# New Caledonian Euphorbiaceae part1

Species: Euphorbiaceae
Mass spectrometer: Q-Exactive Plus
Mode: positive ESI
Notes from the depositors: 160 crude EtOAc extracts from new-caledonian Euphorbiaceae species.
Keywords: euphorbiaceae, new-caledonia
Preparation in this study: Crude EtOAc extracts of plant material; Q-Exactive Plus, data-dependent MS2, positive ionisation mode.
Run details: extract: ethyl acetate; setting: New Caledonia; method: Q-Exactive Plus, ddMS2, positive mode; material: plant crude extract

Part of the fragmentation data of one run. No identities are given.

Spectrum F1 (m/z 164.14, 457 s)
72.9377: 15.4
90.9481: 7.0
113.9639: 63.9
131.9742: 17.7
164.1432: 100.0

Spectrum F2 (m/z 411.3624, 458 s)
55.0549: 22.8
57.0706: 20.7
69.0705: 42.3
71.0861: 14.6
81.0704: 52.6
83.0860: 100.0
95.0859: 20.2
97.0652: 42.3
97.1015: 17.3
107.0858: 8.9
109.0650: 33.5
109.1014: 14.9
121.1014: 10.2
123.1169: 7.5
135.1168: 11.7
157.1009: 8.6
163.1483: 7.7
411.3622: 71.5

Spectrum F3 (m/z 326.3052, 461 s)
57.0706: 21.3
67.0547: 3.6
69.0705: 5.3
70.0657: 13.4
71.0861: 18.8
81.0703: 8.6
83.0859: 7.3
85.1016: 12.1
88.0761: 100.0
95.0858: 13.5
97.1015: 4.2
109.1014: 7.6
123.1169: 3.2

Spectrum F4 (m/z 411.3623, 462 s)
55.0549: 20.1
57.0705: 19.4
69.0704: 34.0
71.0861: 16.0
81.0703: 78.6
83.0859: 82.4
95.0858: 24.6
97.0651: 32.4
97.1014: 15.6
107.0493: 12.2
107.0857: 11.4
109.0649: 24.9
109.1014: 17.9
123.1169: 9.9
135.1166: 12.0
149.1324: 9.6
157.1008: 13.4
411.3613: 100.0

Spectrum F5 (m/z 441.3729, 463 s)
57.0706: 4.7
81.0703: 5.9
95.0858: 12.4
107.0858: 6.6
109.1013: 10.2
119.0856: 4.3
121.1013: 9.4
123.1168: 4.7
135.1168: 9.7
149.1325: 4.7
161.1325: 7.1
175.1481: 10.4
177.1637: 35.5
191.1793: 11.9
201.1634: 5.4
219.1742: 100.0
220.1777: 9.3
233.1896: 8.6

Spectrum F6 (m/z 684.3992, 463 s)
60.0451: 3.2
91.0546: 14.8
157.1011: 5.0
177.0634: 7.9
200.1046: 5.1
202.1225: 3.6
246.1212: 23.5
295.1416: 100.0
296.1447: 7.4
353.1711: 3.7
354.1788: 6.4

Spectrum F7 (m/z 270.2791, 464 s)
57.0706: 83.7
69.0704: 3.2
71.0861: 100.0
72.0894: 3.1
102.0915: 3.3
158.1539: 91.7
159.1573: 4.5
270.2789: 91.6

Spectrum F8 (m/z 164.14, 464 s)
72.9377: 10.9
90.9481: 4.8
113.9639: 47.4
131.9743: 11.9
135.1042: 1.5
140.9844: 1.7
164.1433: 100.0

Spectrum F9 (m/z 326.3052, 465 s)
57.0706: 19.3
69.0704: 4.0
70.0657: 11.7
71.0861: 18.2
81.0704: 6.8
83.0860: 6.5
85.1016: 9.9
88.0761: 100.0
95.0859: 12.4
97.1013: 3.8
109.1014: 7.2

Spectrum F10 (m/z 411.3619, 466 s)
57.0706: 9.9
69.0704: 12.1
71.0860: 8.4
81.0703: 72.5
83.0859: 14.5
85.1016: 6.7
93.0702: 6.5
95.0858: 18.5
97.1014: 7.2
107.0494: 12.6
107.0857: 8.3
109.1013: 10.1
121.1012: 6.9
123.1169: 6.0
135.1167: 8.0
157.1010: 12.1
163.1480: 6.7
411.3616: 100.0

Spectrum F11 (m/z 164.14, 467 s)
72.9377: 12.5
90.9482: 5.2
113.9640: 47.8
131.9744: 13.1
164.1434: 100.0

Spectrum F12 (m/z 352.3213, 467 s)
55.0550: 4.2
57.0706: 3.8
67.0549: 7.3
69.0705: 12.4
70.0658: 13.5
81.0704: 11.3
83.0861: 11.1
88.0762: 100.0
93.0704: 3.4
95.0860: 12.2
97.1016: 9.2
107.0860: 3.2
109.1016: 8.1
111.1171: 3.4
121.1014: 7.7
135.1170: 5.8

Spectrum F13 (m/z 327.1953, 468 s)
57.0706: 4.3
71.0861: 3.4
88.0761: 9.5
105.0337: 33.1
137.0232: 100.0
138.0266: 4.1
213.0545: 5.7
215.0701: 78.7
216.0735: 6.2
249.1480: 4.8
327.1951: 16.2

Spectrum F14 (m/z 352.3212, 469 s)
55.0550: 4.2
57.0706: 3.8
67.0549: 7.7
69.0705: 12.7
70.0657: 14.1
81.0704: 11.2
83.0860: 12.2
88.0762: 100.0
89.0794: 6.2
93.0703: 4.2
95.0859: 12.6
97.1016: 8.2
107.0859: 3.8
109.1015: 7.0
111.1170: 3.2
121.1014: 8.6
135.1169: 7.0

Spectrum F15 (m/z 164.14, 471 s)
72.9377: 14.9
90.9481: 5.7
113.9640: 60.6
115.9433: 1.8
131.9743: 13.4
164.1434: 100.0

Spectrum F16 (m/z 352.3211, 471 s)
55.0550: 5.4
57.0706: 4.2
67.0549: 7.0
69.0705: 13.8
70.0658: 13.4
81.0705: 13.3
83.0860: 10.6
88.0762: 100.0
93.0703: 3.9
95.0860: 15.0
97.1016: 10.1
109.1015: 7.2
111.1170: 3.6
121.1014: 9.1
135.1169: 7.0
149.1325: 3.3

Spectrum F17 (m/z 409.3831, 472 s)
69.0704: 24.0
81.0703: 54.3
89.0601: 16.8
95.0858: 100.0
107.0857: 32.7
109.1014: 78.7
121.1012: 38.9
123.1169: 40.4
133.1011: 20.2
135.1166: 32.1
137.1323: 52.0
147.1166: 20.3
149.1323: 37.5
161.1320: 20.2
163.1481: 24.2
177.1637: 17.1
191.1794: 16.0
203.1794: 17.7

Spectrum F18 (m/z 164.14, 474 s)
72.9377: 13.4
90.9481: 5.7
113.9639: 52.9
131.9743: 13.5
164.1433: 100.0

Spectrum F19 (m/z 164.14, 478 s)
72.9376: 12.3
90.9480: 4.5
113.9638: 47.1
115.9431: 1.5
131.9742: 11.5
135.1043: 1.5
164.1432: 100.0

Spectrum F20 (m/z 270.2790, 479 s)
57.0705: 79.3
69.0703: 3.3
71.0861: 100.0
158.1538: 96.9
159.1574: 4.9
270.2788: 87.0

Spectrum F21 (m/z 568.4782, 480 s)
55.0549: 10.8
57.0705: 54.4
69.0704: 3.1
71.0861: 33.7
73.0653: 13.9
83.0859: 7.3
85.1016: 20.0
87.0444: 4.3
89.0601: 100.0
101.0963: 15.2
117.0911: 6.7
133.0858: 9.3
145.1221: 4.0

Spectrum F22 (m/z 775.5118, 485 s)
171.0056: 27.7
189.0161: 48.2
301.1414: 100.0
302.1469: 8.1
399.2517: 20.5

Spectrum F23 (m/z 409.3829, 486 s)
69.0704: 27.5
81.0703: 46.3
95.0858: 100.0
107.0857: 32.4
109.1013: 80.0
111.1169: 19.7
121.1013: 46.2
123.1169: 48.2
133.1012: 20.3
135.1167: 37.7
137.1324: 48.6
147.1167: 25.2
149.1323: 39.6
161.1323: 26.4
163.1479: 28.6
177.1636: 18.4
191.1793: 18.0
203.1794: 20.8

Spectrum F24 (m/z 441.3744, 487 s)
81.0705: 6.6
95.0861: 12.9
107.0860: 6.8
109.1017: 12.2
119.0859: 6.8
121.1015: 9.4
123.1171: 10.6
135.1171: 10.6
161.1326: 6.3
175.1486: 10.3
177.1641: 32.6
181.0861: 6.1
191.1802: 7.4
217.1594: 7.2
219.1747: 100.0
220.1779: 8.9
233.1907: 13.9
441.3697: 20.3

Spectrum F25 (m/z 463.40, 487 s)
55.0550: 13.4
57.0707: 62.1
69.0706: 11.6
71.0863: 32.2
73.0655: 11.7
81.0706: 3.8
83.0862: 9.4
85.1018: 20.4
87.0446: 3.4
89.0603: 100.0
95.0860: 4.1
97.1016: 5.7
101.0967: 8.6
133.0863: 7.9
196.1451: 4.1

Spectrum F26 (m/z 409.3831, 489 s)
69.0705: 26.7
81.0704: 45.6
95.0859: 100.0
107.0858: 34.1
109.1015: 86.0
111.1171: 22.7
121.1014: 43.0
123.1170: 49.1
135.1169: 38.8
137.1326: 48.3
147.1167: 20.3
149.1325: 39.3
161.1325: 23.7
163.1481: 24.7
175.1481: 18.8
177.1636: 19.9
191.1798: 15.9
271.2424: 17.7

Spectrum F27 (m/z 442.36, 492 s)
57.0706: 2.0
69.0705: 1.3
71.0860: 2.2
81.0703: 1.7
95.0859: 2.5
107.0858: 1.4
109.1015: 1.9
121.1017: 1.8
149.1331: 1.1
442.3585: 100.0

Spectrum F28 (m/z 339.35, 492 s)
83.0860: 4.3
88.0761: 5.7
102.0917: 3.6
256.2634: 100.0
257.2666: 35.8
339.3450: 9.6

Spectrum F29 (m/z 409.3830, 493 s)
69.0704: 24.4
81.0704: 51.2
95.0859: 100.0
107.0858: 40.2
109.1014: 79.7
111.1170: 25.9
121.1013: 54.7
123.1169: 50.0
133.1011: 19.6
135.1169: 47.7
137.1324: 63.0
147.1167: 22.7
149.1324: 48.2
161.1324: 32.0
163.1480: 35.3
175.1481: 23.2
177.1636: 24.5
271.2417: 25.3

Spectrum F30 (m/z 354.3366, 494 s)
57.0706: 19.9
67.0548: 4.0
69.0705: 3.6
70.0657: 13.8
71.0861: 17.7
81.0704: 7.8
83.0860: 5.7
85.1016: 11.9
88.0761: 100.0
95.0859: 12.5
97.1016: 4.8
109.1015: 6.1
123.1170: 3.1

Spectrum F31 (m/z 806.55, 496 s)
171.0053: 21.1
172.0086: 10.3
173.0108: 3.3
189.0158: 37.0
190.0193: 15.4
191.0207: 6.5
301.1411: 60.6
302.1445: 61.1
303.1470: 25.9
413.2665: 52.6
414.2699: 100.0
415.2726: 66.7
416.2747: 11.1

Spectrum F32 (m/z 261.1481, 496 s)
57.0706: 16.8
63.9940: 4.6
71.0861: 13.2
121.0286: 6.0
145.0649: 3.0
149.0233: 100.0
150.0266: 5.5
161.0594: 3.9
173.0595: 4.9

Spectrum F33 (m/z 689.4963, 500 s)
81.0705: 3.6
321.2385: 3.3
335.2191: 84.3
336.2213: 7.2
377.2676: 4.0
391.2456: 22.5
689.4963: 100.0

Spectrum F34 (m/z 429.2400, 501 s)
53.0204: 64.2
54.0093: 68.1
81.0704: 65.2
311.2941: 100.0

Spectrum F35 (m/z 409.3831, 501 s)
69.0705: 24.4
81.0704: 55.7
95.0859: 100.0
107.0858: 32.7
109.1015: 63.6
111.1172: 22.4
121.1014: 41.8
123.1170: 54.1
133.1012: 18.9
135.1169: 39.5
137.1325: 74.9
147.1171: 25.8
149.1326: 49.9
161.1324: 34.6
163.1482: 32.5
175.1482: 22.1
257.2263: 16.4
271.2421: 28.4

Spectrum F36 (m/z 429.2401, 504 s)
57.0705: 32.1
135.1161: 17.9
165.0915: 81.4
177.0904: 17.9
183.1767: 17.1
311.2956: 100.0

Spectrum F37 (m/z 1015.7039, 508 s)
81.0694: 4.1
95.0859: 4.2
121.1012: 3.6
335.2191: 33.7
336.2211: 3.3
349.1986: 4.0
353.2296: 31.5
375.2506: 6.2
393.2607: 6.1
685.4648: 41.2
686.4676: 7.7
689.4979: 4.0
703.4752: 100.0
704.4782: 21.2
717.4566: 5.7
1015.7048: 36.2

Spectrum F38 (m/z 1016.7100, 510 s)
81.0695: 4.5
93.0702: 3.5
95.0858: 4.5
121.1011: 3.2
335.2191: 36.9
336.2226: 8.8
353.2296: 45.9
354.2329: 11.3
375.2504: 7.1
393.2607: 7.8
685.4645: 34.5
686.4676: 20.9
687.4724: 3.2
703.4752: 100.0
704.4787: 62.3
705.4805: 7.2
1016.7081: 31.5

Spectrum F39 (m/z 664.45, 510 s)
57.0706: 20.2
327.0769: 12.1
383.1405: 47.5
384.1438: 17.0
439.2032: 100.0
440.2063: 44.6
441.2079: 3.6
495.2657: 85.6
496.2693: 52.9
497.2737: 4.0

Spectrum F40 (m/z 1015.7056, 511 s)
81.0694: 3.4
95.0857: 3.6
335.2191: 24.1
353.2297: 44.6
354.2335: 4.1
375.2506: 4.4
393.2611: 4.9
685.4648: 33.0
686.4697: 7.5
703.4752: 100.0
704.4790: 20.7
1015.7042: 32.9

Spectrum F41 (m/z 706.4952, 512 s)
57.0706: 5.6
383.1405: 12.4
439.2032: 52.5
440.2072: 7.4
495.2658: 100.0
496.2695: 15.1
551.3287: 13.1

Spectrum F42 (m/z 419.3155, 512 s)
57.0706: 54.4
71.0861: 100.0
85.1016: 52.5
149.0233: 89.6
150.0263: 4.1

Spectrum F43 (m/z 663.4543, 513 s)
57.0706: 13.8
327.0769: 9.5
383.1407: 42.2
384.1443: 4.4
439.2033: 98.7
440.2065: 14.4
495.2658: 100.0
496.2689: 14.1
551.3276: 3.3

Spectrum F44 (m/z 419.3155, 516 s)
57.0706: 45.3
71.0861: 80.2
85.1016: 41.1
149.0233: 100.0
150.0267: 4.7

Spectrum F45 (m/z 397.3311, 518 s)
57.0706: 50.2
69.0704: 10.0
71.0861: 55.7
81.0704: 92.2
83.0860: 8.5
93.0702: 8.5
95.0859: 20.2
107.0858: 7.7
109.0650: 49.4
109.1014: 18.1
121.1012: 8.6
127.0754: 45.2
133.1010: 9.1
135.1167: 14.8
147.1167: 26.1
155.0701: 100.0
161.1325: 17.5
175.1483: 7.7

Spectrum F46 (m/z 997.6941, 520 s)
81.0704: 3.3
95.0859: 3.1
335.2191: 56.6
336.2224: 4.6
375.2506: 10.6
573.3381: 3.9
685.4650: 100.0
686.4682: 20.8
997.6948: 21.0

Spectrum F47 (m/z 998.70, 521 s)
79.0548: 3.2
81.0704: 4.9
93.0703: 4.2
95.0859: 5.3
121.1013: 3.2
305.2080: 3.8
335.2192: 73.4
336.2228: 17.5
375.2505: 15.6
376.2539: 3.7
573.3380: 3.3
685.4653: 100.0
686.4687: 67.8
687.4724: 7.2
998.6981: 17.9

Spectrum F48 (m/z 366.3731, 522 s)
83.0860: 3.7
88.0761: 3.8
284.2947: 100.0
285.2979: 10.8
366.3731: 18.6

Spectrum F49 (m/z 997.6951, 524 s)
81.0704: 4.1
93.0703: 3.1
95.0859: 3.2
335.2192: 51.4
336.2228: 4.4
375.2506: 10.8
685.4651: 100.0
686.4688: 20.8
997.6957: 16.8

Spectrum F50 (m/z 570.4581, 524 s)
57.0706: 4.3
71.0862: 4.0
87.0444: 4.9
89.0601: 100.0
90.0635: 3.0
133.0859: 33.2

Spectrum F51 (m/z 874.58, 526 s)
459.2182: 4.6
460.2218: 12.3
461.2263: 13.3
462.2336: 6.7
493.2542: 4.0
520.2419: 4.6
521.2458: 4.9
533.2547: 28.8
534.2578: 85.2
535.2610: 81.1
536.2640: 15.9
592.2671: 5.9
593.2733: 41.4
594.2778: 100.0
595.2817: 94.7
596.2844: 20.0

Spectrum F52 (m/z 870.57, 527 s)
459.2175: 13.3
460.2246: 5.5
492.2524: 3.3
519.2386: 6.2
532.2463: 3.2
533.2548: 100.0
592.2680: 35.0
593.2756: 99.9

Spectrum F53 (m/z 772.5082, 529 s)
148.0495: 4.3
177.0520: 4.1
177.0652: 6.3
181.0949: 20.1
199.0690: 12.7
205.0947: 36.9
224.1010: 4.2
264.1312: 10.8
294.1424: 75.0
295.1460: 4.4
402.3108: 9.0
501.3549: 29.6
502.3577: 5.3
571.3958: 4.6
614.4032: 100.0
615.4077: 16.7
683.4628: 19.4
684.4609: 4.0

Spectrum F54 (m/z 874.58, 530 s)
459.2177: 4.8
460.2217: 12.0
461.2266: 13.7
462.2331: 6.9
463.2387: 3.4
493.2537: 3.7
520.2408: 4.3
521.2473: 4.8
533.2548: 30.1
534.2581: 84.6
535.2613: 83.5
536.2639: 16.2
592.2673: 6.0
593.2736: 41.0
594.2781: 100.0
595.2816: 95.7
596.2842: 21.3

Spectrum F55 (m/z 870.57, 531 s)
459.2174: 13.8
460.2245: 5.5
492.2522: 3.7
519.2386: 7.0
532.2461: 3.3
533.2548: 100.0
592.2681: 35.2
593.2757: 99.0

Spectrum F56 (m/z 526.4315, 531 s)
57.0706: 5.0
71.0861: 4.3
87.0445: 3.4
89.0601: 100.0
90.0634: 5.6
133.0859: 34.9
134.0894: 3.0

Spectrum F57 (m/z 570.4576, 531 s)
57.0705: 4.8
71.0861: 4.7
87.0444: 4.9
89.0601: 100.0
133.0859: 36.2
177.1121: 3.4

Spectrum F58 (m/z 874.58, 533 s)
459.2179: 4.8
460.2217: 12.3
461.2264: 12.1
462.2329: 7.4
493.2547: 3.3
520.2409: 4.5
521.2462: 5.5
533.2544: 30.7
534.2580: 86.9
535.2610: 84.0
536.2642: 16.6
592.2684: 5.5
593.2733: 43.0
594.2778: 100.0
595.2817: 94.6
596.2845: 22.4

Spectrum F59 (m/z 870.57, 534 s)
459.2177: 13.8
460.2246: 5.7
492.2523: 3.5
519.2389: 6.2
531.2398: 3.0
532.2461: 3.5
533.2549: 99.7
592.2681: 34.4
593.2758: 100.0

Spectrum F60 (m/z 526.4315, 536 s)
57.0706: 4.9
71.0860: 4.9
85.1017: 3.2
87.0445: 3.7
89.0601: 100.0
133.0859: 36.6
177.1117: 4.0

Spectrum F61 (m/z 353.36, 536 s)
69.0704: 0.9
86.0969: 19.0
87.1001: 1.5
353.3606: 100.0

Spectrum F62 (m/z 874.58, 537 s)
459.2170: 5.0
460.2209: 12.9
461.2263: 12.5
462.2321: 6.8
493.2563: 3.4
520.2409: 4.6
521.2458: 4.9
533.2543: 30.1
534.2578: 85.8
535.2607: 85.7
536.2637: 15.9
592.2677: 4.8
593.2728: 40.8
594.2776: 100.0
595.2812: 92.3
596.2840: 21.8

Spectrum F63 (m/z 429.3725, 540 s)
57.0706: 17.6
69.0705: 4.1
71.0861: 14.3
81.0703: 3.8
83.0860: 3.4
85.1015: 7.6
95.0859: 6.9
109.1013: 3.8
149.0960: 10.2
163.1116: 10.2
164.0833: 3.8
165.0909: 100.0
166.0944: 6.7
177.0909: 13.1
191.1065: 20.0
205.1220: 12.5
219.1371: 3.5

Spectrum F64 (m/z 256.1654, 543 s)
88.0759: 2.8
154.0973: 5.3
166.1337: 8.2
184.1079: 59.0
185.1109: 2.9
197.1158: 6.8
210.1235: 84.9
211.1274: 6.2
224.1389: 15.6
225.1469: 63.8
226.1498: 5.6
256.1653: 100.0

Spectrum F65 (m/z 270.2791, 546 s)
57.0706: 80.2
71.0861: 95.4
158.1539: 100.0
159.1575: 7.2
270.2789: 77.2

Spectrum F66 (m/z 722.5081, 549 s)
181.0946: 48.6
221.0893: 8.8
224.1007: 4.8
225.0845: 27.1
310.1371: 100.0
311.1400: 5.3

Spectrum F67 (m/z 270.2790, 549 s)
57.0705: 86.7
71.0860: 100.0
158.1538: 96.4
159.1571: 4.0
270.2787: 90.4

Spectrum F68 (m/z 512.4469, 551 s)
81.0704: 16.1
88.0761: 100.0
89.0601: 19.9
95.0858: 29.8
107.0858: 11.7
109.1013: 33.6
111.1170: 9.6
121.1013: 25.1
123.1168: 18.5
133.1010: 11.7
135.1169: 13.1
137.1324: 10.3
147.1167: 10.2
149.1324: 12.6
163.1478: 12.5
177.1633: 12.5
191.1789: 9.7
226.1796: 11.9

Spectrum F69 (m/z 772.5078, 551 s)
136.0130: 5.4
148.0490: 6.6
177.0514: 6.7
177.0647: 3.9
181.0947: 23.5
199.0683: 21.3
205.0945: 32.6
264.1312: 12.0
294.1422: 59.3
359.2917: 6.8
402.3102: 12.9
501.3545: 37.6
502.3568: 5.3
614.4024: 100.0
615.4067: 18.7
683.4576: 9.0
772.5060: 3.4

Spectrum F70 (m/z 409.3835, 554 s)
69.0704: 17.5
81.0704: 46.4
83.0861: 16.5
89.0602: 32.9
93.0701: 14.5
95.0858: 100.0
107.0856: 27.9
109.1014: 67.9
121.1012: 28.9
123.1170: 38.5
133.1010: 13.0
135.1167: 31.6
137.1323: 56.0
147.1170: 15.0
149.1321: 44.8
161.1323: 15.4
163.1480: 13.6
191.1796: 13.1

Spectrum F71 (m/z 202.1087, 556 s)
79.0297: 3.1
93.0450: 4.6
120.0557: 15.2
121.0636: 3.6
134.0712: 3.1
161.0820: 100.0
162.0871: 3.8
179.0930: 5.3
202.1087: 11.1

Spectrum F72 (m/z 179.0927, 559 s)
56.0138: 25.9
68.0499: 4.7
95.0607: 25.3
96.0560: 3.4
97.0399: 18.1
97.0762: 4.9
110.0715: 6.9
112.0865: 3.7
120.0556: 4.0
136.0871: 7.3
137.0820: 100.0
137.1064: 3.3
138.0854: 3.4
138.1024: 3.5
161.0821: 4.7
162.1025: 4.0
179.0928: 12.7

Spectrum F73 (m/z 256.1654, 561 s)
154.0971: 4.5
166.1337: 9.2
184.1079: 56.7
185.1116: 3.9
197.1156: 7.2
210.1236: 80.4
211.1269: 7.2
224.1391: 15.3
225.1469: 62.1
226.1510: 5.0
256.1653: 100.0

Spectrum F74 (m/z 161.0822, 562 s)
67.0296: 5.1
68.0501: 14.7
79.0296: 20.8
80.0373: 13.9
93.0451: 28.8
95.0608: 5.5
96.0445: 4.8
105.0701: 10.1
119.0606: 5.4
119.0853: 7.3
120.0557: 74.4
121.0637: 58.0
133.1010: 4.9
134.0714: 23.4
135.0665: 4.3
138.0661: 5.7
159.0665: 4.2
161.0821: 100.0
